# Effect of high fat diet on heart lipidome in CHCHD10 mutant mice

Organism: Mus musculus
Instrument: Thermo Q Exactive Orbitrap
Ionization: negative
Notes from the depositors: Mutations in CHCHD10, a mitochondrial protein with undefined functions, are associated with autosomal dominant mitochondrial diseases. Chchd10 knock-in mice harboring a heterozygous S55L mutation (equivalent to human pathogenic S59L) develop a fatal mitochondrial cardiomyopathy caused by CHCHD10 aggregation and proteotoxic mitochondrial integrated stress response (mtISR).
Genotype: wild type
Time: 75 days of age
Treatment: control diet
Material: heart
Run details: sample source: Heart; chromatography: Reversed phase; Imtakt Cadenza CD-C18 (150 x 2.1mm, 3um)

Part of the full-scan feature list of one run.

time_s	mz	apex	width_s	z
1336	748.4025	6.5e4	7	1
1336	875.7228	4.3e4	7	-
1337	887.7237	5.5e5	9	1
1337	650.6100	2.3e5	8	1
1337	1417.9170	1.4e5	13	1
1337	904.7129	8.4e4	8	1
1337	771.9811	7.8e4	9	-
1337	942.7186	6.3e4	9	-
1337	731.5982	5.9e4	11	1
1337	1481.9506	5.0e4	14	1
1339	1393.9179	3.3e5	9	1
1339	714.6081	1.8e5	8	-
1339	955.7115	5.7e4	9	1
1339	390.8703	4.1e4	14	-
1339	1061.7776	4.1e4	19	-
1340	706.9402	4.1e4	16	-
1341	1541.9474	2.9e5	7	1
1342	1467.9281	3.4e5	7	1
1342	1491.9310	2.8e5	7	1
1342	1531.9603	5.0e4	8	1
1342	687.5723	4.8e4	7	-
1343	828.6495	5.9e5	9	1
1343	670.5846	5.6e5	13	1
1343	793.6564	1.1e5	11	1
1343	738.6629	6.6e4	9	1
1343	726.5599	5.7e4	9	1
1343	654.6047	4.8e4	8	-
1344	1011.7641	3.0e5	14	1
1344	985.7477	2.4e5	8	1
1344	1534.9184	1.4e5	9	1
1344	1580.9286	1.1e5	9	1
1344	481.3321	9.1e4	16	1
1344	1039.7894	6.5e4	13	1
1344	789.7707	5.4e4	13	1
1344	1495.4316	4.3e4	6	-
1346	1496.2195	1.2e5	7	1
1346	1028.7706	1.0e5	8	1
1346	1585.9346	7.1e4	12	1
1346	1579.9099	5.5e4	8	-
1346	1497.4462	4.3e4	7	-
1346	461.2940	4.2e4	41	-
1347	706.6355	4.8e5	11	1
1347	1495.7638	3.5e5	8	-
1347	374.2453	1.5e5	8	-
1347	373.9946	1.4e5	8	2
1347	685.6102	1.1e5	7	-
1347	729.6366	1.0e5	9	1
1347	723.6256	8.5e4	9	1
1347	1594.8837	5.4e4	7	1
1348	293.1762	4.9e5	232	-
1348	712.6470	4.7e5	9	1
1348	747.4793	4.4e5	9	2
1348	1037.7803	1.7e5	11	1
1348	1533.9158	1.5e5	13	-
1348	309.1708	7.4e4	55	-
1348	338.1973	4.9e4	9	-
1348	1152.8152	4.7e4	7	-
1348	702.6175	4.2e4	7	-
1349	634.6114	2.3e5	7	1
1349	1433.9482	1.5e5	10	1
1349	672.5891	1.3e5	12	1
1349	236.1055	1.3e5	219	-
1349	760.7636	9.9e4	10	-
1349	772.4869	8.2e4	9	-
1349	710.6318	8.0e4	6	-
1349	748.6070	7.5e4	5	-
1349	459.3269	7.2e4	16	-
1349	367.2639	4.7e4	14	-
1349	988.7713	4.5e4	8	-
1350	1369.9181	2.6e5	8	1
1350	1568.9644	2.6e5	7	-
1350	671.5950	1.7e5	5	-
1350	1056.8018	1.1e5	7	1
1350	763.6038	6.8e4	7	1
1350	1457.9507	5.8e4	7	1
1350	454.2900	4.1e4	20	-
1351	1483.9623	2.8e5	8	1
1351	294.1792	9.5e4	205	-
1351	1597.9995	8.8e4	10	-
1351	549.5614	4.6e4	6	-
1351	523.3311	4.1e4	7	-
1353	1425.9635	4.9e5	7	1
1353	664.6252	1.9e5	9	-
1353	759.7599	1.3e5	10	-
1353	760.4867	1.2e5	8	2
1353	879.4584	1.1e5	9	1
1353	735.4792	1.1e5	15	2
1353	772.9887	9.1e4	10	2
1353	875.8441	5.7e4	7	-
1353	876.7070	5.3e4	6	-
1353	758.6333	4.5e4	3	-
1354	779.5983	2.4e5	7	1
1355	665.6205	5.0e5	8	1
1355	710.4708	1.2e5	8	2
1355	1548.9015	7.9e4	22	-
1356	361.9943	2.7e5	9	-
1356	1447.7207	2.6e5	8	2
1356	1486.9194	1.0e5	12	1
1356	361.8721	5.7e4	7	2
1357	362.2450	2.7e5	9	-
1357	1105.1900	2.7e5	6	2
1357	1450.2125	1.3e5	7	-
1357	1449.4265	1.2e5	10	1
1357	1447.5577	1.0e5	10	-
1357	362.1188	6.3e4	9	-
1358	1450.7872	9.7e4	6	-
1358	1432.9370	9.0e4	9	-
1358	1460.9668	8.3e4	15	-
1358	1118.1968	6.3e4	5	-
1360	831.4583	5.9e5	13	-
1360	748.4859	4.9e5	8	2
1360	736.4866	3.0e5	12	2
1360	918.7153	1.6e5	8	1
1360	374.7484	8.0e4	8	-
1360	849.4689	6.9e4	12	-
1360	1390.8810	5.6e4	8	-
1361	720.6513	1.8e5	10	-
1361	683.6387	1.3e5	7	-
1361	374.4978	7.8e4	10	-
1362	473.2823	2.0e5	40	-
1362	1409.9507	1.2e5	12	1
1362	1474.1332	9.0e4	6	-
1362	831.8172	7.6e4	14	1
1362	1032.7990	6.1e4	8	-
1362	776.4336	5.8e4	6	-
1363	832.4621	2.1e5	23	-
1363	1438.9756	1.3e5	8	-
1363	1473.8232	1.1e5	8	-
1363	761.4931	9.5e4	10	1
1363	1040.7993	8.2e4	8	-
1363	1025.7608	6.2e4	7	-
1363	873.8644	5.9e4	9	-
1363	726.6612	4.9e4	6	-
1363	368.7486	4.6e4	10	-
1363	756.6723	4.6e4	5	-
1364	684.6068	4.5e5	7	1
1364	648.6271	2.9e5	10	1
1364	1371.9319	1.9e5	9	1
1364	762.6225	7.1e4	6	-
1364	773.9959	6.2e4	5	-
1364	368.4977	4.9e4	12	-
1364	479.1608	4.3e4	21	-
1365	652.6251	3.4e5	8	1
1365	1013.7784	3.0e5	8	1
1365	1461.9817	2.8e5	12	1
1365	857.4732	4.9e4	16	-
1365	881.4725	4.7e4	8	-
1367	678.6404	3.9e5	10	1
1367	1575.0126	3.6e5	8	1
1367	1485.9822	2.4e5	9	1
1367	407.2816	8.5e4	52	-
1367	761.9957	8.5e4	13	2
1367	474.2854	7.0e4	19	1
1367	742.6393	6.6e4	8	-
1367	724.6277	5.2e4	9	-
1367	776.5596	4.9e4	22	-
1367	775.5560	4.7e4	16	-
1368	1511.9932	1.6e5	9	1
1368	1039.7946	7.4e4	10	-
1368	1549.9051	6.4e4	14	-
1368	582.5293	5.7e4	17	-
1368	505.3318	5.7e4	8	-
1368	299.2586	5.4e4	6	-
1369	362.4981	2.4e5	9	-
1369	698.6125	2.3e5	13	1
1369	362.7490	2.3e5	10	-
1369	1449.7367	2.2e5	9	-
1369	690.0049	2.1e5	138	-
1369	695.9949	2.0e5	122	-
1369	453.2872	1.6e5	47	-
1369	1449.6825	1.4e5	10	-
1369	1450.2749	9.6e4	8	-
1369	711.9791	8.3e4	7	-
1369	1488.9294	6.8e4	7	-
1369	362.6226	6.4e4	7	-
1369	821.5641	6.1e4	12	-
1369	523.3309	6.0e4	6	-
1369	1065.9952	5.2e4	19	-
1369	482.3352	5.1e4	10	-
1369	707.0488	4.9e4	7	-
1369	849.5771	4.7e4	12	-
1370	1455.9725	3.3e5	8	1
1370	1481.9797	1.8e5	10	1
1370	1451.7435	8.6e4	8	-
1370	1451.4263	8.1e4	6	-
1371	737.4935	1.9e5	12	2
1371	581.5263	1.5e5	26	-
1371	610.5607	7.2e4	10	-
1371	1449.5777	5.2e4	8	-
1371	1534.9510	4.9e4	9	1
1371	271.2275	4.6e4	14	-
1372	833.4737	2.7e5	23	1
1372	801.8071	1.9e5	12	1
1372	749.9950	1.7e5	7	2
1372	221.1547	1.3e5	129	-
1372	696.9917	1.2e5	39	-
1372	207.1387	5.3e4	10	-
1372	460.3303	4.9e4	9	-
1372	779.5815	4.2e4	6	-
1374	689.0052	1.4e5	92	-
1374	740.6774	8.6e4	13	1
1375	1265.9828	4.5e5	547	-
1375	1451.1312	2.1e5	6	-
1375	1411.9621	1.8e5	10	1
1375	1431.9736	1.5e5	8	1
1375	1476.1875	1.3e5	8	-
1375	713.6403	1.3e5	7	1
1375	1166.9918	8.3e4	19	-
1375	725.6417	7.4e4	5	-
1375	632.9367	6.4e4	9	-
1375	917.8906	6.3e4	9	-
1375	763.0043	4.6e4	8	-
1375	686.6225	4.6e4	5	-
1375	369.0012	4.5e4	8	-
1375	901.8956	4.1e4	13	-
1376	694.9944	5.5e5	138	-
1376	379.2689	4.3e5	316	-
1376	1552.0157	4.0e5	21	1
1376	666.6403	1.2e5	8	1
1376	1489.0055	8.5e4	13	-
1377	1463.9950	5.7e5	11	1
1377	815.8232	4.8e4	6	-
1377	1578.0313	4.5e4	13	-
1377	832.6067	4.2e4	13	-
1378	1373.9489	2.0e5	12	1
1378	1407.9713	1.9e5	9	1
1378	1514.0091	1.3e5	11	1
1378	1572.9957	4.8e4	11	-
1378	1550.9120	4.7e4	15	-
1379	1452.2348	1.1e5	22	1
1379	1490.0067	7.9e4	12	1
1381	1198.8768	2.4e5	9	1
1381	1452.8459	1.8e5	11	-
1381	1224.8922	1.5e5	9	1
1381	363.0022	1.3e5	12	-
1381	363.2533	1.1e5	11	-
1381	873.8644	6.5e4	11	-
1381	1567.9706	5.1e4	35	-
1381	1121.2188	4.6e4	5	2
1381	1367.9828	4.2e4	16	-
1382	1457.9859	3.8e5	12	1
1382	725.9960	2.6e5	9	2
1382	1433.9853	1.5e5	22	1
1382	693.6523	8.2e4	7	-
1382	1452.7542	8.2e4	12	2
1382	1086.8107	4.5e4	11	-
1383	1453.1496	1.8e5	12	-
1383	380.2718	1.1e5	96	-
1383	738.5018	1.1e5	8	2
1383	591.6086	5.8e4	16	-
1383	297.2436	5.2e4	63	-
1384	1484.0008	3.4e5	13	1
1384	1490.0211	1.1e5	14	-
1384	710.6672	9.3e4	7	1
1384	1479.2051	6.8e4	11	-
1384	1551.9136	5.0e4	13	-
1384	1479.1689	4.9e4	8	-
1384	289.0564	4.7e4	34	-
1384	1491.9497	4.3e4	5	-
1384	592.6123	4.2e4	9	-
1385	1439.9965	3.8e5	11	1
1385	722.6669	2.6e5	8	1
1385	794.6220	2.4e5	13	1
1385	1242.9047	1.5e5	9	1
1385	1555.0405	7.6e4	21	-
1385	754.6931	4.9e4	9	1
1386	1413.9837	1.2e5	14	1
1386	726.6432	5.1e4	11	1
1386	1510.0127	4.7e4	11	1
1388	1466.0058	4.4e5	8	1
1389	680.6564	1.7e5	8	1
1389	1556.0497	5.5e4	26	-
1390	1375.9636	2.2e5	11	1
1390	1100.8264	2.0e5	9	1
1390	1461.0043	1.8e5	16	1
1390	1409.9869	1.7e5	12	1
1390	843.8540	1.6e5	9	1
1390	1492.0301	9.5e4	13	1
1390	727.0020	6.1e4	22	-
1390	1516.0235	5.8e4	21	1
1390	1454.2531	4.7e4	6	-
1390	707.0510	4.2e4	90	-
1391	1436.0006	1.8e5	18	1
1391	1455.2042	8.9e4	7	1
1391	363.5057	4.9e4	12	-
1391	920.7711	4.7e4	7	1
1391	835.4871	4.5e4	26	1
1391	794.7245	4.2e4	8	-
1392	915.9129	5.2e4	11	1
1393	459.3271	7.0e4	56	-
1393	1076.8283	6.4e4	9	1
1395	1486.0130	3.0e5	20	1
1395	768.7093	8.8e4	12	1
1396	1507.0423	4.4e5	15	-
1396	1226.9104	2.1e5	8	1
1396	724.6827	1.1e5	8	1
1396	1532.0484	9.4e4	26	1
1396	603.8929	4.4e4	58	-
1397	1468.0262	2.5e5	22	1
1397	1442.0116	2.3e5	14	1
1397	1415.9963	9.7e4	13	1
1397	1463.0177	9.2e4	20	-
1397	1114.8426	7.1e4	13	1
1397	1538.9831	5.0e4	26	1
1397	1512.0306	4.8e4	14	-
1397	1081.8207	4.1e4	6	1
1399	820.7410	5.4e4	10	1
1399	1494.0404	5.3e4	20	1
1401	846.7568	9.5e4	11	1
1401	881.4778	6.3e4	8	1
1401	497.1677	4.9e4	56	1
1402	601.8962	4.9e4	57	-
1403	1439.0239	1.1e5	11	-
1403	1377.9796	8.1e4	12	1
1403	636.8794	6.2e4	45	1
1403	619.6402	4.3e4	18	-
1404	1508.0532	2.1e5	24	1
1404	885.9019	1.1e5	8	1
1404	632.8869	9.2e4	42	-
1404	1128.8591	6.6e4	11	1
1404	600.8969	5.0e4	43	-
1404	1490.0443	4.5e4	13	1
1404	1465.0321	4.4e4	11	-
1405	633.6562	6.6e4	13	1
1405	782.7253	4.5e4	8	1
1407	1418.0136	9.7e4	12	1
1408	1536.9658	5.0e4	51	1
1408	948.8034	4.6e4	7	1
1408	1471.0445	4.4e4	13	1
1409	822.7568	4.4e4	14	1
1410	602.8922	9.6e4	61	-
1411	633.8859	9.0e4	47	-
1413	796.7417	6.4e4	10	1
1414	297.1532	2.9e5	73	-
1414	635.8826	8.5e4	47	-
1414	1434.0395	8.3e4	12	1
1414	752.7147	5.1e4	10	1
1415	848.7729	1.1e5	16	1
1415	862.6861	1.1e5	12	1
1415	1460.0588	6.9e4	13	-
1415	865.7634	4.4e4	8	1
1416	231.9318	2.9e5	118	-
1416	874.7886	1.0e5	11	1
1417	1511.0779	4.6e4	14	1
1417	909.5104	4.4e4	8	1
1419	326.1879	1.8e5	87	-
1419	927.9498	7.0e4	10	1
1420	871.7418	5.7e4	10	1
1420	298.1566	5.3e4	74	-
1420	327.1805	4.7e4	86	-
1421	248.9221	4.2e4	48	-
1425	976.8358	4.7e4	8	1
1426	675.7037	4.4e4	16	1
1429	964.7846	4.4e4	8	1
1431	938.7693	8.3e4	7	1
1431	911.7496	5.8e4	8	1
1431	969.9969	4.4e4	11	1
1432	928.8360	1.0e5	11	1
1432	876.8044	7.3e4	17	1
1432	1418.1056	5.4e4	10	1
1432	954.8517	4.9e4	11	1
1433	902.8204	9.0e4	11	1
1434	724.4869	6.1e4	10	2
1435	873.7571	3.7e5	7	1
1435	899.7730	2.3e5	10	1
1435	736.0458	7.5e4	118	-
1443	410.1625	7.7e4	11	1
1443	396.1467	7.5e4	12	-
1443	492.1098	6.1e4	14	1
1443	916.8360	5.6e4	10	1
1444	424.1783	4.9e4	11	-
1446	956.8672	1.3e5	10	1
1446	947.8413	5.3e4	7	-
1447	930.8516	2.2e5	10	1
1447	1486.1670	8.6e4	11	1
1447	920.8218	4.1e4	6	1
1449	904.8361	9.0e4	11	1
1451	723.4800	6.4e4	10	2
1452	901.7888	1.7e5	10	1
1452	706.9405	7.1e4	12	1
1452	242.1765	4.9e4	139	-
1457	762.5094	8.7e4	17	1
1457	852.5729	4.9e4	12	1
1457	750.5461	4.6e4	18	-
1458	885.5518	1.2e5	11	1
1458	774.5458	1.1e5	17	1
1458	832.6090	1.0e5	17	1
1458	918.8519	6.2e4	8	1
1458	944.8671	5.8e4	10	1
1458	805.5813	5.3e4	11	1
1458	788.5219	5.2e4	22	1
1462	790.5408	3.5e5	14	1
1462	766.5408	2.4e5	14	1
1462	850.5622	2.0e5	8	1
1462	854.5935	1.6e5	11	1
1462	878.5938	1.3e5	12	1
1462	804.5778	1.0e5	16	-
1462	746.5148	9.4e4	11	1
1462	396.1467	6.9e4	8	-
1462	410.1624	6.5e4	7	-
